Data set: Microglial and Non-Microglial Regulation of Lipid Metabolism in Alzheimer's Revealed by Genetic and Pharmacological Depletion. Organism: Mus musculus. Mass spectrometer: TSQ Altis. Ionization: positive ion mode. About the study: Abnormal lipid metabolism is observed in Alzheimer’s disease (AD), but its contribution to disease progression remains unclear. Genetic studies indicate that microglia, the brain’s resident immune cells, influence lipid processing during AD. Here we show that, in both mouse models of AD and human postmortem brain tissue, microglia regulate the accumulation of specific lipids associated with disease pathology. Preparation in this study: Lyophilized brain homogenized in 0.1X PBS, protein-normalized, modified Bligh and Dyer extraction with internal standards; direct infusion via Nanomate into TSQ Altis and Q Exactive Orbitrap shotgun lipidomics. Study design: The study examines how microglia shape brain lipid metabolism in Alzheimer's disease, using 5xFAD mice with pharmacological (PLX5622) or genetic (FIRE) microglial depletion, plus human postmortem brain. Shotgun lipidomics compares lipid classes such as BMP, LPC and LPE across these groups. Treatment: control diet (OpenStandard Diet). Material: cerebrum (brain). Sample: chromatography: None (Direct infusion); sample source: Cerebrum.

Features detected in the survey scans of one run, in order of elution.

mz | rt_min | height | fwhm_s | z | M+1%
901.1 | 5.77 | 6.9e4 | 5 | - | -
935.7 | 5.77 | 6.3e4 | 20 | - | -
983.8 | 5.77 | 6.2e4 | 10 | - | -
960.2 | 5.77 | 5.6e4 | 5 | - | -
720.4 | 5.77 | 5.1e4 | 5 | - | -
940.7 | 5.77 | 5.1e4 | 6 | - | -
709.1 | 5.78 | 9.4e4 | 26 | - | -
701.7 | 5.78 | 9.1e4 | 14 | - | -
659.5 | 5.78 | 8.7e4 | 22 | - | -
630.8 | 5.78 | 8.0e4 | 9 | - | -
612.3 | 5.78 | 7.9e4 | 12 | - | -
921.6 | 5.78 | 7.8e4 | 22 | - | -
651.0 | 5.78 | 7.4e4 | 10 | - | -
972.7 | 5.78 | 7.0e4 | 20 | - | -
646.1 | 5.78 | 6.1e4 | 14 | - | -
886.3 | 5.80 | 1.1e5 | 26 | - | -
640.1 | 5.80 | 1.1e5 | 9 | - | -
605.1 | 5.80 | 8.7e4 | 12 | - | -
856.2 | 5.80 | 8.3e4 | 7 | - | -
852.4 | 5.80 | 7.8e4 | 8 | - | -
634.1 | 5.80 | 6.9e4 | 16 | - | -
897.4 | 5.80 | 6.7e4 | 7 | - | -
966.6 | 5.80 | 6.6e4 | 10 | - | -
979.8 | 5.80 | 5.9e4 | 8 | - | -
972.4 | 5.81 | 1.1e5 | 10 | - | -
850.3 | 5.81 | 1.0e5 | 14 | - | -
604.0 | 5.81 | 8.5e4 | 8 | - | -
632.0 | 5.81 | 8.4e4 | 14 | - | -
897.7 | 5.81 | 7.8e4 | 16 | - | -
828.1 | 5.81 | 7.6e4 | 4 | - | -
956.8 | 5.81 | 6.7e4 | 30 | - | -
689.1 | 5.82 | 1.0e5 | 19 | - | -
900.2 | 5.82 | 9.9e4 | 7 | - | -
718.0 | 5.82 | 9.8e4 | 14 | - | -
609.0 | 5.82 | 8.5e4 | 27 | - | -
729.5 | 5.82 | 8.0e4 | 24 | - | -
691.8 | 5.82 | 7.7e4 | 10 | - | -
926.7 | 5.82 | 6.7e4 | 17 | - | -
642.0 | 5.82 | 6.2e4 | 10 | - | -
963.4 | 5.82 | 5.8e4 | 23 | - | -
